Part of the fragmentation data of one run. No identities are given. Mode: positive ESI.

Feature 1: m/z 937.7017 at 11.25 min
{"moz": [935.7188,935.6728,934.7426,881.7470,880.7363,879.7375,808.6063,665.4906,638.4796,636.4362,517.2850,283.2589,235.1279,230.0868], "rel_int": [16,17,15,26,28,100,15,18,14,12,16,12,15,18]}

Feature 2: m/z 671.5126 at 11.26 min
{"moz": [668.9937,667.4487,439.2801,395.2309,386.2568,381.2542,313.1931,297.2769,277.2172,251.1015,245.1167,233.1774,233.1121,232.1150], "rel_int": [23,34,23,26,30,26,47,100,24,27,32,23,24,25]}

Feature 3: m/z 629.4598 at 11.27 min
{"moz": [629.4507,627.5721,589.4186,412.1690,355.0641,340.2104,333.1403,287.1667,285.0096,258.2228,257.0886,253.2679,248.0658,225.0568], "rel_int": [100,7,11,11,17,9,8,12,9,10,8,8,9,8]}

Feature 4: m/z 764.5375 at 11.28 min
{"moz": [761.0442,760.5515,727.4823,707.5049,706.5049,705.4976,621.4869,600.4995,581.3625,580.3605,579.3582,454.2203,453.2221,184.0724], "rel_int": [5,4,8,21,45,100,4,5,7,18,76,4,20,13]}

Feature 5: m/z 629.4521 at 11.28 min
{"moz": [629.4459,626.4413,603.4888,573.2710,572.5010,513.1992,499.3096,466.3451,443.2503,428.4302,346.0565,342.9982,313.2149,285.0047], "rel_int": [100,9,10,7,7,8,15,9,10,10,8,12,7,8]}

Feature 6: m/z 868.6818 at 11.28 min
{"moz": [808.6184,769.7529,745.4675,744.4656,573.4421,539.7927,407.2093,337.2316,311.0804,308.2666,307.2595,305.2429,220.0462,173.1564], "rel_int": [16,10,14,10,11,9,9,9,15,43,100,20,12,11]}

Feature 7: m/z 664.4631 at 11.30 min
{"moz": [621.4188,608.3912,607.3849,554.3754,553.3480,552.3359,551.3276,497.2830,496.2664,495.2651,440.2218,439.2048,438.2833,383.1397], "rel_int": [8,5,10,4,5,16,59,5,33,100,4,17,6,6]}

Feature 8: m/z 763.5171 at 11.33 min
{"moz": [707.5067,706.5040,705.5026,696.3104,666.3180,664.3178,621.4910,609.2582,607.3942,580.3707,579.3575,551.3262,199.1654,184.0737], "rel_int": [17,60,66,15,23,100,18,15,19,31,51,14,14,34]}

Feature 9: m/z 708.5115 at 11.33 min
{"moz": [706.4976,705.5037,664.4526,663.4504,608.3947,607.3911,579.3607,552.3323,551.3282,496.2641,495.2627,453.2211,439.2028,327.0833], "rel_int": [13,29,12,33,44,100,27,27,100,20,51,25,13,14]}

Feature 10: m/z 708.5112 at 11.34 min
{"moz": [706.4998,705.4914,664.4509,663.4468,608.3917,607.3923,580.3719,579.3535,553.3293,552.3298,551.3257,495.2681,453.2145,439.1950], "rel_int": [27,20,14,21,33,73,17,24,14,41,100,45,17,15]}

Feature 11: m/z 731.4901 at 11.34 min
{"moz": [729.4811,728.4899,727.4808,722.3688,721.3911,720.3734,691.4137,688.4473,687.4438,686.4365,648.4182,647.4231,608.3922,607.3848], "rel_int": [26,100,78,22,20,17,26,23,80,68,23,34,14,12]}

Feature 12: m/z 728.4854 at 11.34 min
{"moz": [728.4869,687.4380,686.4377,685.4362], "rel_int": [19,15,58,100]}

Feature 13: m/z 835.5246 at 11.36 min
{"moz": [705.4971,685.4339,607.3887,415.0354,359.0280,357.0680,356.0738,355.0685,299.0591,283.0396,281.0497,267.0010,239.0919,173.0793], "rel_int": [21,35,20,26,35,22,48,100,29,23,39,21,20,55]}

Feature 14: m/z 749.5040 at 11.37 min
{"moz": [747.0481,685.4340,664.4532,663.4380,610.4171,609.3889,608.3945,607.3903,580.3740,552.3315,551.3293,497.2667,496.2699,495.2585], "rel_int": [14,41,15,15,16,14,39,61,14,16,100,19,19,26]}

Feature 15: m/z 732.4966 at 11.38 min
{"moz": [730.5469,730.4931,729.5773,729.4861,728.4836,728.2418,719.5222,718.5005,717.4655,688.4277,687.4435,686.4411,663.4528,551.3236], "rel_int": [9,28,6,100,70,4,5,4,4,4,8,5,5,4]}

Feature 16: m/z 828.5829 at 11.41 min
{"moz": [706.5111,705.4880,415.0388,400.9874,359.0309,356.0711,355.0706,341.0141,313.1091,299.0615,285.0125,281.0492,239.0937,221.0822], "rel_int": [14,15,28,10,24,21,100,8,8,50,13,25,38,15]}

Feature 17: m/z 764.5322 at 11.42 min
{"moz": [762.5753,761.0509,760.5499,751.4008,727.4717,707.5114,706.4981,705.4992,580.3647,579.3585,454.2210,453.2220,419.4607,184.0730], "rel_int": [3,4,3,3,11,14,36,100,12,57,7,16,4,16]}

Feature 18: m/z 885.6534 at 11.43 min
{"moz": [885.6500,882.7498,881.2867,770.5892,727.5023,705.4940,627.4042,387.2623,326.3218,315.2327,308.2376,305.0974,239.1036,182.1935], "rel_int": [100,12,9,9,10,14,7,10,7,8,7,7,7,11]}

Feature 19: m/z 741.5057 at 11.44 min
{"moz": [741.5118,739.6104,739.5672,722.5397,720.5248,685.4276,600.5243,599.5045,415.2458,403.2529,309.1297,264.2346,242.1936,191.1019], "rel_int": [100,6,4,4,4,6,5,10,4,6,5,5,4,5]}

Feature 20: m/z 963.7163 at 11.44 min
{"moz": [961.6976,960.6504,959.6763,907.7697,906.7617,905.9805,905.7567,623.5024,605.8171,600.5076,435.3565,311.2968,300.1608,258.2049], "rel_int": [10,9,9,33,98,9,100,11,8,12,9,23,8,9]}

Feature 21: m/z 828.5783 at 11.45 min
{"moz": [705.5045,503.1045,489.0540,419.0004,415.0381,400.9805,359.0276,355.0703,341.0170,299.0609,295.1048,281.0532,239.0953,225.0434], "rel_int": [28,8,9,10,21,9,27,100,11,63,9,21,52,15]}

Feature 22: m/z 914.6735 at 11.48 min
{"moz": [914.6660,912.6495,705.4966,601.5353,432.0818,431.0800,418.0354,408.2221,357.0705,311.1090,302.0677,301.0698,266.2541,253.2220], "rel_int": [100,21,10,7,5,9,6,10,6,10,6,5,8,6]}

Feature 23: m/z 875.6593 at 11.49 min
{"moz": [875.6637,873.6963,873.6354,873.5850,873.0801,872.1769,763.5234,624.5089,579.3619,454.2583,357.0733,313.0898,217.1025,173.0817], "rel_int": [100,13,27,14,25,20,14,17,15,13,15,17,14,14]}

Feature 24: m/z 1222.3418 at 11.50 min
{"moz": [446.1214,445.1165,431.0882,430.0878,429.0886,415.0342,373.0981,372.1022,371.1006,360.0318,357.0644,356.0694,355.0681,299.0610], "rel_int": [23,32,30,41,100,29,28,32,100,25,38,36,81,50]}

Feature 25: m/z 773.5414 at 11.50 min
{"moz": [757.4293,729.4858,728.4804,708.6329,706.5101,705.5147,447.3040,389.2552,359.0447,325.3145,313.1164,302.2192,299.7826,219.1738], "rel_int": [37,63,100,35,58,36,35,36,51,39,44,56,59,80]}

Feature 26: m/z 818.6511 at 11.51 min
{"moz": [818.6516,737.5091,710.5696,707.5226,706.5258,705.5079,665.4170,663.5320,662.5331,601.5130,496.3125,409.7638,311.2863,255.2403], "rel_int": [100,8,9,21,27,17,6,9,20,10,8,6,6,6]}

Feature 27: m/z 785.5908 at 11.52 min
{"moz": [783.5604,783.5067,782.6051,730.5117,729.5040,728.4902,727.4907,679.4492,615.4888,579.3599,486.2795,433.3114,185.0869,184.0735], "rel_int": [6,9,9,6,11,9,18,7,7,8,6,6,7,100]}

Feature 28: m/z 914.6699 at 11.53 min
{"moz": [914.6688,912.6548,858.6296,601.5062,390.1530,357.0733,335.2726,311.1115,309.0944,293.1113,261.2099,247.0985,242.1003,187.1544], "rel_int": [100,30,7,8,7,6,6,7,8,10,6,6,6,6]}

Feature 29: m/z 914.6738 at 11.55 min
{"moz": [914.6692,912.6655,859.6634,777.8715,429.0889,424.2418,423.2422,391.1548,390.1575,345.1869,311.2945,311.1071,300.1229,293.1050], "rel_int": [100,17,7,7,7,6,7,7,12,7,11,15,6,10]}

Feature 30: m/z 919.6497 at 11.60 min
{"moz": [919.6439,917.7450,917.6159,915.6719,857.6071,808.5585,747.5177,560.3196,487.3748,463.2750,448.2024,293.0996,285.0077,219.0992], "rel_int": [100,16,38,26,17,10,14,11,10,15,13,17,9,9]}

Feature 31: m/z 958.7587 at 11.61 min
{"moz": [958.7573,905.7596,902.7397,901.7228,596.2844,353.3024,311.1155,310.2815,309.2788,308.2668,307.2633,291.2765,289.2546,261.2211], "rel_int": [12,6,20,38,4,10,4,25,100,11,75,4,3,7]}

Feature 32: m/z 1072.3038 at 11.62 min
{"moz": [432.0887,431.0840,430.0869,429.0882,372.1050,371.1055,359.0231,357.0667,355.0681,342.0347,299.0656,281.0521,223.0624,221.0794], "rel_int": [24,28,40,56,71,71,49,47,100,38,26,24,31,31]}

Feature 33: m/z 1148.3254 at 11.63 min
{"moz": [447.1127,445.1184,431.0864,430.0874,429.0864,373.0959,372.1028,371.1006,359.0288,357.0688,356.0708,355.0704,299.0609,281.0515], "rel_int": [10,27,16,19,56,14,14,67,28,23,36,100,29,12]}

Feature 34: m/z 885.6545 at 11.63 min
{"moz": [885.6468,884.0128,883.7513,742.5012,645.5098,591.2587,483.2594,380.2344,308.2621,307.2682,304.0005,287.0581,284.2679,283.2667], "rel_int": [100,13,13,14,16,14,11,13,11,14,12,11,16,50]}

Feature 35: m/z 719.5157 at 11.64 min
{"moz": [719.5208,706.4981,705.4992,595.3736,593.3694,580.3664,579.3579,563.4381,551.3575,453.2255,337.1179,327.0798,320.1876,204.1806], "rel_int": [23,33,77,5,11,9,100,6,7,29,6,5,7,7]}

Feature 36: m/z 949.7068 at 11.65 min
{"moz": [949.7108,947.6840,946.6819,945.7245,945.6617,879.7490,632.4992,631.4799,600.3098,597.4843,529.4000,495.3097,442.2083,393.2021], "rel_int": [100,67,22,11,10,18,18,19,16,16,11,11,10,11]}

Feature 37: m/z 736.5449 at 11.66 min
{"moz": [733.5615,720.5137,719.5135,705.4982,599.5114,594.3780,593.3710,580.3745,579.3679,474.4082,467.2349,454.2360,276.2702,259.2381], "rel_int": [23,81,100,16,13,14,81,29,30,15,15,16,12,15]}

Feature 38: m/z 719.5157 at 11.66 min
{"moz": [717.4590,716.5225,706.5079,705.4995,612.5768,593.3708,580.3605,579.3601,461.2231,454.2227,453.2134,327.0801,273.2058,187.1454], "rel_int": [8,22,34,100,7,20,12,82,7,12,36,7,8,7]}

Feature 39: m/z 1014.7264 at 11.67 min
{"moz": [1014.7197,1012.7060,795.5692,795.5338,738.5017,737.5109,445.1250,423.1790,407.1837,371.1018,355.0679,331.2453,314.1992,273.1989], "rel_int": [100,11,12,14,10,10,11,11,13,13,15,11,11,10]}

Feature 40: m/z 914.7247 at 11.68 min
{"moz": [914.7299,912.6455,563.3741,496.2968,312.1144,311.1133,310.2806,310.1029,309.2791,309.0935,308.2671,307.2616,293.1717,273.0761], "rel_int": [7,4,5,4,6,20,24,4,100,4,17,71,12,4]}

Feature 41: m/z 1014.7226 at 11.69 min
{"moz": [1014.7191,1012.7316,1011.7679,970.6643,958.6818,911.6210,795.5513,738.5038,608.9859,534.9906,534.9577,406.1813,355.0645,239.0943], "rel_int": [100,9,7,9,7,15,15,7,8,8,8,9,12,9]}

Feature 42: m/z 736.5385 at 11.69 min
{"moz": [721.5165,720.5110,719.5170,717.4916,599.4532,595.4017,594.3779,593.3740,580.3557,579.3545,484.4171,467.2336,453.2090,197.0429], "rel_int": [12,55,100,18,13,10,38,32,13,33,10,13,18,10]}

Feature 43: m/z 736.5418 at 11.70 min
{"moz": [721.5093,720.5126,719.5113,599.5139,595.3970,594.3849,593.3771,579.3621,454.2111,453.2085,411.3584,391.2645,377.1823,328.0881], "rel_int": [7,51,100,10,7,18,28,13,11,15,8,10,7,7]}

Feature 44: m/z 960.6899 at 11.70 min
{"moz": [906.7557,905.7618,903.7316,902.7291,901.7265,771.0273,622.4997,621.4952,576.5335,501.2926,465.2636,309.2787,308.2692,307.2654], "rel_int": [16,28,26,58,100,11,10,20,12,11,11,45,25,37]}

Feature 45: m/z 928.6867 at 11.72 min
{"moz": [928.6875,926.6663,869.6734,814.5373,599.4932,430.1104,414.8198,381.1638,341.0264,327.1381,315.1041,297.1506,273.1711,229.0350], "rel_int": [100,17,7,8,8,8,8,7,7,8,8,7,8,8]}

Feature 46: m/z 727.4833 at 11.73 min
{"moz": [727.4818,724.2742,723.9598,708.5031,707.5089,706.5044,667.4079,621.4240,580.3684,412.3118,287.0182,271.1032,237.1187,197.0788], "rel_int": [100,3,3,2,7,4,2,3,4,2,4,3,2,3]}

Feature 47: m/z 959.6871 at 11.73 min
{"moz": [957.7602,922.6038,906.7590,905.7384,903.7491,902.7194,901.7241,801.0114,353.3044,309.2815,308.2880,257.1900,249.1893,233.1715], "rel_int": [12,9,17,16,22,76,100,9,12,24,14,9,10,9]}

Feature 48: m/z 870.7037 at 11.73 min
{"moz": [870.6966,632.5139,591.4424,576.5125,491.0315,351.2964,335.2970,311.2782,310.2814,309.2808,308.2660,307.2638,257.2260,217.1026], "rel_int": [5,5,5,5,5,6,9,5,17,100,14,71,5,5]}

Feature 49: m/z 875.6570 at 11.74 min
{"moz": [875.6603,873.0702,675.4053,598.4521,570.4487,546.5281,545.3658,333.1984,311.2923,310.2833,309.2821,308.2646,307.2564,175.1458], "rel_int": [100,3,2,2,2,2,2,3,5,11,19,5,2,2]}

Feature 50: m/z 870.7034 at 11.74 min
{"moz": [800.5128,656.4713,574.2629,496.2198,333.2814,310.2825,309.2763,308.2631,307.2638,302.1203,272.0623,240.2483,240.1855,223.1739], "rel_int": [6,4,3,6,3,7,95,19,100,3,3,6,4,4]}

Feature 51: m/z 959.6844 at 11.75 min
{"moz": [959.6840,905.7429,903.7935,903.7328,902.7313,901.7246,718.4640,446.2639,351.2123,322.0817,312.1658,309.2771,308.2772,242.1296], "rel_int": [9,7,7,18,52,100,7,9,6,6,8,12,7,8]}

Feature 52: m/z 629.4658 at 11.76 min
{"moz": [629.4617,627.4261,626.5681,541.1946,490.3217,489.3134,433.2457,430.2813,361.0229,359.0359,355.0674,302.2820,282.0581,280.9960], "rel_int": [100,11,9,10,10,22,11,10,12,12,25,10,9,11]}

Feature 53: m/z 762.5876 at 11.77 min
{"moz": [762.5896,761.0590,760.5996,705.4976,660.5100,651.4657,650.4626,606.4703,604.4570,579.3624,538.3381,495.3541,306.1274,184.0726], "rel_int": [100,5,5,8,3,17,27,4,5,6,6,3,6,8]}

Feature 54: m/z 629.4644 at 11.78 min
{"moz": [629.4668,627.9482,627.4518,580.3636,569.9590,508.3365,490.3158,489.3084,447.2926,359.0261,356.0703,342.0220,285.0082,269.2435], "rel_int": [100,10,16,9,10,13,14,21,12,10,14,10,19,28]}

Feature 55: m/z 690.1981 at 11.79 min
{"moz": [363.0248,362.0274,361.0267,360.0300,359.0292,358.0649,357.0695,356.0752,355.0713,343.0154,342.0184,301.0603,239.0943,225.0465], "rel_int": [43,70,100,79,42,41,64,42,42,57,34,42,32,40]}

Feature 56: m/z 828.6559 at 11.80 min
{"moz": [310.2787,309.2795,308.2716,307.2681,299.0575,286.0950,285.0972,268.0848,267.0854,249.0758,239.0937,221.0822,211.0893,208.0253], "rel_int": [33,70,22,22,13,24,100,19,90,22,33,22,13,13]}

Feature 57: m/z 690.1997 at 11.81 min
{"moz": [687.4586,432.0777,431.0871,430.0816,363.0280,362.0312,361.0276,360.0263,359.0267,357.0770,344.0122,343.0164,300.0637,287.0074], "rel_int": [31,33,29,26,42,60,100,72,31,33,26,77,34,29]}

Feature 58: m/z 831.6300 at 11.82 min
{"moz": [831.6285,829.6198,828.6186,774.6118,773.5901,719.5077,397.2245,355.0698,307.2619,286.1041,285.0957,268.0815,267.0885,221.0822], "rel_int": [100,4,4,8,7,4,5,4,5,7,24,6,11,5]}

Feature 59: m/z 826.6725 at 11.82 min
{"moz": [824.5953,822.5655,463.3192,416.2395,310.2829,309.2783,308.2666,307.2630,285.1017,283.0775,267.0867,265.0760,249.0828,197.2221], "rel_int": [10,8,8,9,19,58,17,100,32,11,42,11,14,8]}

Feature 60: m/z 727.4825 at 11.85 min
{"moz": [727.4768,707.1509,668.5494,580.3542,562.2539,561.4864,561.2267,445.3358,394.3223,345.1008,328.0080,327.0643,289.1159,179.0797], "rel_int": [100,8,6,10,10,6,9,7,5,7,8,6,10,8]}

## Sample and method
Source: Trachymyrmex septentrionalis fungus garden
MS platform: maXis
Study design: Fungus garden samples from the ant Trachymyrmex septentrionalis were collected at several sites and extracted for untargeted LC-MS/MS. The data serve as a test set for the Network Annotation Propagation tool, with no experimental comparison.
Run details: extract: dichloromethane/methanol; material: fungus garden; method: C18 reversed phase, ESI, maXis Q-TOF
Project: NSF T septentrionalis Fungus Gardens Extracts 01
